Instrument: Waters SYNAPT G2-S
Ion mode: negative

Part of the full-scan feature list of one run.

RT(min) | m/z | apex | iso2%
9.86 | 296.868 | 2.8e2 | -
9.86 | 279.160 | 2.5e2 | -
9.86 | 804.642 | 2.5e2 | -
9.86 | 240.833 | 2.1e2 | -
9.94 | 358.841 | 8.2e2 | -
9.94 | 782.729 | 5.9e2 | -
9.94 | 179.054 | 3.3e2 | -
9.94 | 537.878 | 3.2e2 | -
9.94 | 232.924 | 2.5e2 | -
9.94 | 668.760 | 1.9e2 | -
10.00 | 101.934 | 1.1e3 | -
10.00 | 118.933 | 3.6e2 | -
10.00 | 528.843 | 3.6e2 | -
10.00 | 198.864 | 3.4e2 | -
10.00 | 578.859 | 3.2e2 | -
10.00 | 794.707 | 2.3e2 | -
10.00 | 280.829 | 1.8e2 | -
10.06 | 128.928 | 9.6e2 | -
10.06 | 104.954 | 5.5e2 | -
10.06 | 798.697 | 4.2e2 | -
10.06 | 328.806 | 3.9e2 | -
10.06 | 814.681 | 3.2e2 | -
10.06 | 228.901 | 2.9e2 | -
10.06 | 764.755 | 2.5e2 | -
10.06 | 338.863 | 2.3e2 | -
10.14 | 178.050 | 1.3e3 | -
10.19 | 308.913 | 5.6e2 | -
10.19 | 299.146 | 4.9e2 | -
10.19 | 134.061 | 4.8e2 | -
10.19 | 374.815 | 4.6e2 | -
10.19 | 142.928 | 4.0e2 | -
10.19 | 470.887 | 3.1e2 | -
10.19 | 752.710 | 3.1e2 | -
10.19 | 826.794 | 2.9e2 | -
10.19 | 796.701 | 2.3e2 | -
10.19 | 841.756 | 2.0e2 | -
10.27 | 426.828 | 5.7e2 | -
10.27 | 376.898 | 3.7e2 | -
10.27 | 266.903 | 3.4e2 | -
10.27 | 628.774 | 3.1e2 | -
10.27 | 754.718 | 2.3e2 | -
10.27 | 546.827 | 2.1e2 | -
10.27 | 228.883 | 1.9e2 | -
10.27 | 654.783 | 1.8e2 | -
10.27 | 516.815 | 1.8e2 | -
10.27 | 656.882 | 1.6e2 | -
10.33 | 333.131 | 1.3e3 | -
10.33 | 212.909 | 7.9e2 | -
10.33 | 365.136 | 5.8e2 | -
10.33 | 312.832 | 5.2e2 | -
10.33 | 586.792 | 3.0e2 | -
10.33 | 562.801 | 2.9e2 | -
10.33 | 202.857 | 2.1e2 | -
10.33 | 184.863 | 2.1e2 | -
10.41 | 626.779 | 4.7e2 | -
10.41 | 804.728 | 3.7e2 | -
10.41 | 236.959 | 3.5e2 | -
10.41 | 757.808 | 3.1e2 | -
10.41 | 469.103 | 2.9e2 | -
10.41 | 296.880 | 2.8e2 | -
10.47 | 500.828 | 5.9e2 | -
10.47 | 146.921 | 2.7e2 | -
10.47 | 176.894 | 1.9e2 | -
10.52 | 584.787 | 6.3e2 | -
10.52 | 570.820 | 3.5e2 | -
10.52 | 748.775 | 3.2e2 | -
10.52 | 267.899 | 2.6e2 | -
10.52 | 172.941 | 2.5e2 | -
10.52 | 553.852 | 2.2e2 | -
10.52 | 112.052 | 2.1e2 | -
10.52 | 802.723 | 1.7e2 | -
10.52 | 810.659 | 1.4e2 | -
10.60 | 348.879 | 5.3e2 | -
10.60 | 237.943 | 4.3e2 | -
10.60 | 187.097 | 3.9e2 | -
10.60 | 605.863 | 3.7e2 | -
10.60 | 206.938 | 2.8e2 | -
10.60 | 129.928 | 2.8e2 | -
10.60 | 485.860 | 2.4e2 | -
10.60 | 788.672 | 1.8e2 | -
10.66 | 280.894 | 4.1e2 | -
10.66 | 360.968 | 3.3e2 | -
10.66 | 738.738 | 2.8e2 | -
10.66 | 101.942 | 2.8e2 | -
10.66 | 791.748 | 2.6e2 | -
10.66 | 266.929 | 1.8e2 | -
10.74 | 409.305 | 1.4e3 | -
10.74 | 244.974 | 3.8e2 | -
10.74 | 311.197 | 1.6e2 | -
10.80 | 394.880 | 4.2e2 | -
10.80 | 834.739 | 2.1e2 | -
10.80 | 144.046 | 2.0e2 | -
10.80 | 198.865 | 1.9e2 | -
10.88 | 848.703 | 4.3e2 | -
10.88 | 490.802 | 3.0e2 | -
10.88 | 673.845 | 2.1e2 | -
10.88 | 265.934 | 1.9e2 | -
10.88 | 145.050 | 1.1e2 | -
10.88 | 812.674 | 1.1e2 | -
10.93 | 402.899 | 3.7e2 | -
10.93 | 134.007 | 3.4e2 | -
10.93 | 318.947 | 2.5e2 | -
10.93 | 674.840 | 2.3e2 | -
10.93 | 752.719 | 2.3e2 | -
10.93 | 386.930 | 1.1e2 | -
10.99 | 225.954 | 2.7e2 | -
10.99 | 510.785 | 2.5e2 | -
10.99 | 805.724 | 2.3e2 | -
10.99 | 132.900 | 1.8e2 | -
11.07 | 390.879 | 4.1e2 | -
11.07 | 453.919 | 3.0e2 | -
11.13 | 806.718 | 4.9e2 | -
11.13 | 341.190 | 2.1e2 | -
11.13 | 569.821 | 1.9e2 | -
11.13 | 756.717 | 1.5e2 | -
11.21 | 832.730 | 3.1e2 | -
11.21 | 726.709 | 2.5e2 | -
11.21 | 448.814 | 2.0e2 | -
11.21 | 145.929 | 2.0e2 | -
11.26 | 824.788 | 8.8e2 | -
11.26 | 240.926 | 6.6e2 | -
11.26 | 220.953 | 3.8e2 | -
11.26 | 324.886 | 3.4e2 | -
11.26 | 299.146 | 2.5e2 | -
11.26 | 816.762 | 2.3e2 | -
11.26 | 328.899 | 2.1e2 | -
11.26 | 653.785 | 2.0e2 | -
11.26 | 233.971 | 2.0e2 | -
11.26 | 307.191 | 1.9e2 | -
11.26 | 448.829 | 1.7e2 | -
11.26 | 742.824 | 1.7e2 | -
11.34 | 684.724 | 2.0e2 | -
11.40 | 392.871 | 3.5e2 | -
11.40 | 836.674 | 2.5e2 | -
11.40 | 407.177 | 2.0e2 | -
11.46 | 820.705 | 4.5e2 | -
11.46 | 489.267 | 2.9e2 | -
11.46 | 721.763 | 2.6e2 | -
11.46 | 816.750 | 2.5e2 | -
11.46 | 151.011 | 2.3e2 | -
11.46 | 167.031 | 2.2e2 | -
11.46 | 736.749 | 2.1e2 | -
11.46 | 770.692 | 1.9e2 | -
11.46 | 512.872 | 1.3e2 | -
11.54 | 114.989 | 2.5e2 | -
11.54 | 798.690 | 2.3e2 | -
11.59 | 780.720 | 3.9e2 | -
11.59 | 179.054 | 3.9e2 | -
11.59 | 752.708 | 2.9e2 | -
11.59 | 606.859 | 2.6e2 | -
11.59 | 796.688 | 2.6e2 | -
11.59 | 408.844 | 2.2e2 | -
11.59 | 353.193 | 1.7e2 | -
11.59 | 521.906 | 1.7e2 | -
11.67 | 381.225 | 1.3e3 | -
11.67 | 841.768 | 4.9e2 | -
11.67 | 254.903 | 4.3e2 | -
11.67 | 848.707 | 3.7e2 | -
11.67 | 553.859 | 3.6e2 | -
11.67 | 125.928 | 3.1e2 | -
11.67 | 612.807 | 2.9e2 | -
11.67 | 267.869 | 2.4e2 | -
11.73 | 142.996 | 3.5e2 | -
11.73 | 165.041 | 3.1e2 | -
11.73 | 318.949 | 2.8e2 | -
11.73 | 265.948 | 2.4e2 | -
11.73 | 417.879 | 2.3e2 | -
11.73 | 768.696 | 2.1e2 | -
11.73 | 185.006 | 2.1e2 | -
11.73 | 518.809 | 1.9e2 | -
11.73 | 233.154 | 1.8e2 | -
11.73 | 258.914 | 1.7e2 | -
11.81 | 236.960 | 2.3e2 | -
11.81 | 195.062 | 2.3e2 | -
11.81 | 846.784 | 1.6e2 | -
11.87 | 516.800 | 4.8e2 | -
11.87 | 628.770 | 2.8e2 | -
11.87 | 832.743 | 2.6e2 | -
11.87 | 410.854 | 1.9e2 | -
11.92 | 804.721 | 9.7e2 | -
11.92 | 385.933 | 4.5e2 | -
11.92 | 141.923 | 4.4e2 | -
11.92 | 350.889 | 4.2e2 | -
11.92 | 578.859 | 2.3e2 | -
11.92 | 844.729 | 1.5e2 | -
12.00 | 338.862 | 4.2e2 | -
12.00 | 396.879 | 3.4e2 | -
12.06 | 502.832 | 4.8e2 | -
12.06 | 209.078 | 3.7e2 | -
12.06 | 801.752 | 2.4e2 | -
12.06 | 827.728 | 2.3e2 | -
12.06 | 267.898 | 2.0e2 | -
12.06 | 790.800 | 1.8e2 | -
12.14 | 138.019 | 5.3e2 | -
12.14 | 570.817 | 4.9e2 | -
12.14 | 128.035 | 3.2e2 | -
12.14 | 239.065 | 3.0e2 | -
12.14 | 808.730 | 2.4e2 | -
12.20 | 544.816 | 4.7e2 | -
12.20 | 720.749 | 3.7e2 | -
